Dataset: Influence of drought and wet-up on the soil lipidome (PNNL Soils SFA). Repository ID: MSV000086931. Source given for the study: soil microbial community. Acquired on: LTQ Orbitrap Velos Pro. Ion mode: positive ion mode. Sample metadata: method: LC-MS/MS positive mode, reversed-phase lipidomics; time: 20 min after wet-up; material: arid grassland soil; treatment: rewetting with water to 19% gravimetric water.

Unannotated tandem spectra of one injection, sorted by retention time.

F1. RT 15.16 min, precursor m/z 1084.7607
peaks <- data.frame(mz = c(661.455, 643.570, 1066.826),
  intensity = c(100, 21, 11))

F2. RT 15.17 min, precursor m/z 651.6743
peaks <- data.frame(mz = c(609.555, 591.545, 436.414, 326.341, 439.425, 376.392, 510.488, 481.435, 435.430),
  intensity = c(100, 47, 24, 19, 18, 13, 13, 10, 10))

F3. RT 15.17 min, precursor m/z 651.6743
peaks <- data.frame(mz = c(326.366, 633.585, 609.634, 651.665, 510.551, 591.592, 615.569, 481.453),
  intensity = c(100, 51, 33, 17, 9, 7, 6, 5))

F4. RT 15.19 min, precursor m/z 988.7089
peaks <- data.frame(mz = c(143.070, 111.044),
  intensity = c(100, 23))

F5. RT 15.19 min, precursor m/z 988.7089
peaks <- data.frame(mz = c(580.599, 970.847, 598.579, 890.700, 856.806, 872.770, 970.062, 758.737, 730.569, 838.885, 956.860, 712.697, 952.898, 740.782, 971.872),
  intensity = c(100, 86, 70, 36, 28, 25, 19, 15, 13, 12, 11, 10, 9, 9, 8))

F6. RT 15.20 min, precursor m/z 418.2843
peaks <- data.frame(mz = c(399.372, 400.320, 401.271, 402.177, 152.971, 390.357, 362.270, 132.006, 193.085, 389.332, 376.353, 372.276, 385.735, 375.213, 154.085, 377.243, 383.282, 125.167, 285.232, 361.321, 263.193, 191.053),
  intensity = c(100, 99, 57, 45, 43, 32, 17, 17, 17, 16, 16, 11, 10, 8, 7, 7, 7, 7, 7, 6, 6, 6))

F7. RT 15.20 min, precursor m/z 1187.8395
peaks <- data.frame(mz = c(827.173, 501.093, 734.628, 410.901, 221.248, 1160.949, 771.302, 147.087, 624.565, 807.008, 109.049, 340.707, 262.711, 97.048, 108.090),
  intensity = c(100, 78, 70, 70, 69, 67, 66, 65, 65, 62, 62, 61, 60, 60, 56))

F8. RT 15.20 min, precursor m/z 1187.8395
peaks <- data.frame(mz = c(1169.956, 1151.834, 1155.946, 1129.686, 1144.098, 909.619, 1063.745, 1119.749, 1170.870, 1042.684),
  intensity = c(100, 16, 14, 9, 8, 8, 6, 5, 5, 4))

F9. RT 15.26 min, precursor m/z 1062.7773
peaks <- data.frame(mz = c(627.417, 609.397, 1044.804, 931.732, 558.431),
  intensity = c(100, 40, 31, 6, 4))

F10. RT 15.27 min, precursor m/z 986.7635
peaks <- data.frame(mz = c(968.965, 968.144),
  intensity = c(100, 36))

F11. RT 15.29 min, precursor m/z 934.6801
peaks <- data.frame(mz = c(537.510, 916.805, 727.466, 519.479, 917.721, 381.121, 501.574),
  intensity = c(100, 14, 12, 10, 8, 5, 4))

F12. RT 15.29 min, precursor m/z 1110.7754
peaks <- data.frame(mz = c(661.372, 643.331, 1092.886, 1052.828, 629.457, 628.422, 627.771, 945.819),
  intensity = c(100, 23, 20, 13, 9, 8, 5, 5))

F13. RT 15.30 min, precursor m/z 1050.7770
peaks <- data.frame(mz = c(627.383, 1032.800, 609.416, 919.800),
  intensity = c(100, 38, 23, 6))

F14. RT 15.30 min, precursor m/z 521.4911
peaks <- data.frame(mz = c(503.486, 447.469, 429.444, 251.172, 255.158, 293.244, 279.284, 485.469, 223.136, 199.123, 335.309, 209.085, 307.281, 237.169, 445.476, 283.200, 241.197, 321.329, 265.197, 191.186, 205.188, 163.104),
  intensity = c(100, 97, 28, 14, 13, 13, 13, 12, 12, 12, 11, 11, 11, 11, 10, 10, 10, 10, 10, 9, 9, 9))

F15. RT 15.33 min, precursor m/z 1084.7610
peaks <- data.frame(mz = c(675.528, 661.440, 1066.783, 657.445, 643.496, 919.787, 1067.615, 639.604, 971.864, 679.697, 1041.058, 606.588),
  intensity = c(100, 96, 55, 43, 30, 8, 6, 6, 6, 6, 5, 5))

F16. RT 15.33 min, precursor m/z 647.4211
peaks <- data.frame(mz = c(591.450, 535.346, 479.298, 629.594, 423.282, 628.599, 536.395, 605.645, 579.468, 480.298, 379.322, 611.660),
  intensity = c(100, 53, 47, 45, 13, 8, 6, 5, 5, 5, 4, 4))

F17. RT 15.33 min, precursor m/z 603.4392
peaks <- data.frame(mz = c(535.387, 585.499, 467.364, 479.339, 409.316, 411.283, 353.349),
  intensity = c(100, 23, 11, 9, 8, 8, 4))

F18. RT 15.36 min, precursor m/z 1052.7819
peaks <- data.frame(mz = c(132.101, 133.105, 726.523, 1034.668, 725.530, 827.174, 716.369, 700.373, 353.870, 865.427, 605.207),
  intensity = c(100, 16, 8, 5, 5, 5, 4, 4, 4, 4, 4))

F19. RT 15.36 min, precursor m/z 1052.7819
peaks <- data.frame(mz = c(628.503, 629.489, 1034.897, 627.459, 610.452, 611.473, 1016.731, 726.698, 609.516, 1035.831, 921.337, 990.647, 725.647, 939.978, 994.839),
  intensity = c(100, 82, 81, 43, 22, 15, 12, 9, 9, 7, 7, 6, 5, 4, 4))

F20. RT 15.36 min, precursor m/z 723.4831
peaks <- data.frame(mz = c(705.604, 704.615, 687.647, 706.544, 665.588, 411.421),
  intensity = c(100, 30, 10, 8, 4, 4))

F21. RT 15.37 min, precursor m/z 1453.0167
peaks <- data.frame(mz = c(1277.179, 1278.157),
  intensity = c(100, 77))

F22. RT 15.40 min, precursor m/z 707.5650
peaks <- data.frame(mz = c(594.549, 689.664, 245.148, 576.517, 463.428, 358.280, 688.735, 593.587),
  intensity = c(100, 29, 15, 15, 10, 10, 8, 7))

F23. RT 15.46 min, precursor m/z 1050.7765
peaks <- data.frame(mz = c(627.460, 1032.855, 609.418),
  intensity = c(100, 30, 25))

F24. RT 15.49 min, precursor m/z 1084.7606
peaks <- data.frame(mz = c(661.423, 643.475, 1066.960, 625.446, 592.420, 919.839),
  intensity = c(100, 51, 22, 5, 5, 5))

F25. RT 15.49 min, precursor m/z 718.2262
peaks <- data.frame(mz = c(669.233, 699.717, 431.137, 683.143, 700.656, 447.165, 429.120, 681.749, 430.150, 668.531, 373.210, 445.157, 357.055, 371.099, 653.041, 446.158, 355.212, 356.132, 372.130, 521.309, 299.115, 296.954),
  intensity = c(100, 89, 86, 81, 51, 50, 48, 36, 36, 28, 22, 20, 19, 18, 16, 15, 14, 9, 8, 6, 5, 5))

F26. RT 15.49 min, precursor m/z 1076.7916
peaks <- data.frame(mz = c(519.411, 609.397, 397.243, 624.554, 645.893, 417.498, 563.354, 827.172, 141.050, 795.008, 157.005, 581.297, 182.830, 946.495, 209.943),
  intensity = c(100, 87, 57, 51, 47, 46, 45, 41, 39, 39, 38, 37, 36, 35, 34))

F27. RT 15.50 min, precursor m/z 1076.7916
peaks <- data.frame(mz = c(627.453, 1058.824, 609.440, 656.706, 1059.724, 963.618),
  intensity = c(100, 31, 20, 5, 4, 4))

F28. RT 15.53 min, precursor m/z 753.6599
peaks <- data.frame(mz = c(184.073, 185.077, 593.552, 515.379, 451.319),
  intensity = c(100, 12, 9, 4, 4))

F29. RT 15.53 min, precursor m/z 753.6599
peaks <- data.frame(mz = c(735.619, 753.649, 717.671, 736.447, 381.297, 635.630),
  intensity = c(100, 31, 9, 5, 4, 4))

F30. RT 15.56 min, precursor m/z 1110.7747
peaks <- data.frame(mz = c(661.433, 643.446, 1092.826, 675.403, 592.391, 625.427),
  intensity = c(100, 43, 27, 8, 6, 6))

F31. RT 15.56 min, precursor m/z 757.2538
peaks <- data.frame(mz = c(738.662, 739.641, 721.611, 720.644, 327.186, 740.565, 711.690, 700.984, 699.611, 689.552, 681.563),
  intensity = c(100, 97, 15, 9, 8, 7, 6, 6, 5, 5, 5))

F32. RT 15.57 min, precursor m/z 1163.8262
peaks <- data.frame(mz = c(1145.878, 1131.955, 1127.894, 1119.865, 1095.939, 735.408, 965.779, 1146.908, 1007.837, 772.759, 623.560, 1089.957, 1075.608, 1101.914, 649.560, 1155.196, 732.046, 888.511, 1094.854, 1106.077, 717.733),
  intensity = c(100, 17, 12, 11, 11, 7, 6, 5, 5, 5, 5, 5, 5, 5, 5, 5, 5, 5, 4, 4, 4))

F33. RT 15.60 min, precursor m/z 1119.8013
peaks <- data.frame(mz = c(1062.799, 1102.975, 627.484, 955.919, 1088.714, 1077.095, 1084.990, 1044.963, 973.937, 1030.974, 1052.757, 1060.773, 984.840),
  intensity = c(100, 84, 20, 15, 14, 10, 9, 6, 6, 5, 5, 5, 4))

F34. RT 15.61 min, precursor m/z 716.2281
peaks <- data.frame(mz = c(355.069, 237.079, 341.017, 184.073, 281.050, 359.028, 429.087, 266.998, 223.063, 285.009, 299.061, 149.045, 371.098, 147.065, 225.043, 221.084),
  intensity = c(100, 64, 56, 47, 29, 20, 17, 16, 12, 11, 10, 8, 6, 5, 5, 5))

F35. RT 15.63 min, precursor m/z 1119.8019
peaks <- data.frame(mz = c(1101.946, 1087.956, 1102.966, 1075.989, 842.004),
  intensity = c(100, 22, 18, 13, 12))

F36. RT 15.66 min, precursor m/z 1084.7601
peaks <- data.frame(mz = c(661.402, 643.408, 1066.859, 647.463, 592.357),
  intensity = c(100, 50, 37, 7, 7))

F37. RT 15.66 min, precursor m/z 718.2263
peaks <- data.frame(mz = c(699.618, 669.250, 700.615, 431.099, 683.090, 447.164, 429.183, 430.130, 681.687, 668.221, 371.204, 357.148, 445.119, 653.143, 446.235, 373.076, 355.114, 701.468, 356.171, 372.155, 521.141, 299.084),
  intensity = c(100, 90, 89, 71, 68, 39, 36, 34, 24, 20, 16, 16, 15, 14, 13, 13, 11, 10, 9, 9, 8, 8))

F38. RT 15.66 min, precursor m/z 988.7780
peaks <- data.frame(mz = c(988.777, 143.070, 111.044, 115.075),
  intensity = c(100, 3, 1, 1))

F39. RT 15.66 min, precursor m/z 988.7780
peaks <- data.frame(mz = c(970.935),
  intensity = c(100))

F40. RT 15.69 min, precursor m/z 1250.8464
peaks <- data.frame(mz = c(1232.953, 1233.875, 1164.980, 1215.008, 827.736, 689.653, 855.766, 1101.974, 927.042, 1223.773, 575.532, 1164.105, 1104.959, 837.481, 873.844, 1207.032, 1196.800, 370.220, 676.491, 1071.184, 822.752, 766.534),
  intensity = c(100, 26, 24, 17, 14, 11, 8, 7, 7, 6, 6, 6, 6, 6, 5, 5, 5, 5, 5, 5, 5, 4))

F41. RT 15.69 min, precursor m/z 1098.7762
peaks <- data.frame(mz = c(661.400, 1080.841, 689.497, 643.558, 671.506, 675.521, 1066.839, 662.131, 985.850, 657.537, 309.300, 1062.936),
  intensity = c(100, 37, 31, 28, 13, 7, 6, 6, 6, 5, 5, 4))

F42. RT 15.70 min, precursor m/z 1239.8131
peaks <- data.frame(mz = c(1111.798, 964.631, 826.639, 1221.863, 851.579, 713.524, 536.423, 704.575, 1204.181, 1207.948, 965.592),
  intensity = c(100, 98, 50, 41, 31, 23, 16, 14, 12, 7, 6))

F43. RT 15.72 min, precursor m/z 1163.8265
peaks <- data.frame(mz = c(1145.877, 1132.024, 1127.920, 735.549, 1136.296, 1095.859, 1079.906, 786.555, 1010.020, 1001.790, 964.890, 876.601, 623.477, 768.353, 1105.968, 885.031, 644.337, 314.163, 1018.706, 861.727, 931.226, 983.955),
  intensity = c(100, 25, 14, 13, 12, 11, 10, 10, 10, 10, 9, 9, 9, 8, 7, 7, 7, 6, 6, 6, 6, 6))

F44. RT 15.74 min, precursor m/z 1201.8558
peaks <- data.frame(mz = c(1184.026, 1165.998, 923.517, 1170.063, 1168.536, 803.832, 1142.069, 961.815, 997.918, 773.305, 1184.945, 1158.164, 661.651, 1084.776, 863.835, 1124.200, 919.776, 771.412, 1049.775, 768.629, 1174.435, 996.728),
  intensity = c(100, 16, 11, 10, 7, 6, 6, 6, 5, 5, 5, 5, 5, 5, 5, 4, 4, 4, 4, 4, 4, 4))

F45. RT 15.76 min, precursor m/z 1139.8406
peaks <- data.frame(mz = c(1121.831, 644.452, 643.398, 661.482, 662.397, 1095.830, 1103.944, 1122.935, 854.805, 793.609, 853.063, 1107.950, 1109.059, 709.643, 1079.854, 1081.716, 1075.714, 626.584),
  intensity = c(100, 23, 16, 16, 12, 11, 9, 9, 8, 7, 7, 6, 6, 6, 6, 5, 5, 4))

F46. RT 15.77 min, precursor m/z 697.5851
peaks <- data.frame(mz = c(679.641, 648.550, 678.681, 661.616, 680.568, 630.605, 566.445, 250.137, 639.632, 498.481),
  intensity = c(100, 86, 27, 17, 13, 12, 11, 9, 7, 6))

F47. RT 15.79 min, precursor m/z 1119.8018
peaks <- data.frame(mz = c(1101.912, 973.875, 1083.958, 1102.914, 1076.937, 1075.870, 1043.718, 1084.911, 1081.200, 955.867, 763.518, 1091.448, 620.748, 682.019, 349.321, 1006.911, 323.016, 751.758),
  intensity = c(100, 13, 12, 11, 10, 9, 8, 8, 7, 7, 6, 6, 6, 5, 5, 5, 4, 4))

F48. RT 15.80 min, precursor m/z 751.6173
peaks <- data.frame(mz = c(647.688, 709.712, 733.694, 665.674, 629.694, 605.695, 732.859),
  intensity = c(100, 47, 45, 40, 19, 11, 4))

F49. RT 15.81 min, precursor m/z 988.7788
peaks <- data.frame(mz = c(988.777, 143.070, 111.044),
  intensity = c(100, 2, 1))

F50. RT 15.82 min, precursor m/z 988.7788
peaks <- data.frame(mz = c(970.896),
  intensity = c(100))

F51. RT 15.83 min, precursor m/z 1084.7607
peaks <- data.frame(mz = c(661.400, 643.445, 1066.818, 633.481, 592.369, 625.379, 615.416),
  intensity = c(100, 46, 23, 7, 5, 5, 4))

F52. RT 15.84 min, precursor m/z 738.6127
peaks <- data.frame(mz = c(720.599, 719.803, 680.485, 721.702, 702.612, 679.307),
  intensity = c(100, 26, 7, 7, 6, 5))

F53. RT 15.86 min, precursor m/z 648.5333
peaks <- data.frame(mz = c(630.573, 606.616, 592.461, 507.499, 250.135, 612.586, 524.446, 631.557, 552.524, 538.525, 421.421, 484.440, 430.391, 470.340, 498.537, 252.187, 456.498, 510.396, 292.287),
  intensity = c(100, 19, 17, 16, 12, 6, 6, 6, 6, 6, 5, 5, 5, 5, 5, 4, 4, 4, 4))

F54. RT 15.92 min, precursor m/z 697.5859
peaks <- data.frame(mz = c(648.608, 679.681, 630.511, 250.156, 680.601, 566.493, 697.579, 498.382, 678.714, 592.564),
  intensity = c(100, 25, 14, 11, 9, 9, 9, 8, 7, 6))

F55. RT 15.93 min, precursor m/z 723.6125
peaks <- data.frame(mz = c(705.674, 704.941, 687.676, 706.535, 665.650),
  intensity = c(100, 19, 7, 7, 7))

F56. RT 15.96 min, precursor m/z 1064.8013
peaks <- data.frame(mz = c(627.454, 1046.796, 609.503, 641.559, 1028.830, 1006.898, 933.849, 1036.683, 996.684, 478.347),
  intensity = c(100, 82, 23, 17, 9, 7, 6, 5, 5, 4))

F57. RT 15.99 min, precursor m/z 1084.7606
peaks <- data.frame(mz = c(661.471, 643.563, 1066.896, 592.446, 625.469),
  intensity = c(100, 40, 19, 5, 5))

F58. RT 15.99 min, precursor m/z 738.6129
peaks <- data.frame(mz = c(720.644, 719.791, 721.665, 702.730, 680.694, 703.653),
  intensity = c(100, 33, 19, 16, 7, 5))

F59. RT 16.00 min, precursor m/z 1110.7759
peaks <- data.frame(mz = c(661.382, 643.408, 1092.848, 625.504, 592.501, 945.752),
  intensity = c(100, 45, 22, 5, 4, 4))

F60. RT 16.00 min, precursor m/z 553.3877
peaks <- data.frame(mz = c(277.106, 225.075, 553.382, 223.096, 281.138, 293.137, 349.199, 95.085, 331.189, 109.101, 275.128, 485.325, 135.117, 535.495, 97.064, 123.117, 281.244, 535.376, 97.101, 149.132, 121.101, 205.195),
  intensity = c(100, 90, 65, 60, 48, 25, 24, 22, 21, 19, 18, 14, 13, 12, 12, 12, 12, 11, 10, 9, 9, 9))
